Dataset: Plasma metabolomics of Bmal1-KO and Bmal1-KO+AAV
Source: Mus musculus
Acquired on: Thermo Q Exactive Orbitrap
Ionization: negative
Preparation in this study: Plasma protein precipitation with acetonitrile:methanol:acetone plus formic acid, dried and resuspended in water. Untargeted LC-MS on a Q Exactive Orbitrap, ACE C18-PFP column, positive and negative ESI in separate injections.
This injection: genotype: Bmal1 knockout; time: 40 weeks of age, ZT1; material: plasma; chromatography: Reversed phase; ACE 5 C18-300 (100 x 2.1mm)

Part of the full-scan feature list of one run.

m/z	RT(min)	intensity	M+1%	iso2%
164.039	1.51	1.2e5	-	-
411.084	1.51	1.1e5	18	-
112.017	1.51	8.4e4	-	-
387.063	1.51	1.9e5	14	-
180.033	1.52	4.4e5	6	2
619.153	1.52	1.2e5	26	29
516.109	1.52	8.3e4	24	-
381.047	1.52	7.9e4	-	-
133.050	1.52	4.4e5	8	-
220.028	1.52	2.6e5	21	-
351.056	1.52	1.4e5	19	-
293.974	1.52	1.1e5	-	-
169.017	1.52	1.1e5	-	-
100.040	1.53	1.1e5	-	-
150.055	1.53	8.8e4	-	-
308.073	1.53	1.3e5	-	-
145.014	1.53	1.2e5	-	-
335.109	1.54	4.6e5	14	4
117.019	1.54	1.6e5	-	-
421.157	1.54	1.1e5	-	-
359.070	1.54	2.0e5	13	-
233.031	1.55	1.6e5	-	-
287.086	1.55	9.8e4	-	-
195.033	1.55	6.0e5	7	4
255.064	1.55	1.3e5	12	31
90.027	1.57	3.2e5	-	-
181.995	1.57	2.1e5	3	9
174.040	1.59	6.1e5	7	-
230.103	1.59	9.8e4	12	-
355.075	1.59	3.1e5	15	-
487.131	1.59	1.3e5	20	-
333.057	1.59	8.8e4	-	-
153.030	1.60	6.1e5	6	-
301.020	1.60	3.0e5	10	33
227.103	1.60	1.3e5	11	-
357.054	1.60	1.2e5	16	-
509.113	1.60	7.7e4	21	-
134.047	1.60	1.7e5	-	-
379.036	1.60	1.3e5	12	-
133.014	1.61	2.2e5	-	-
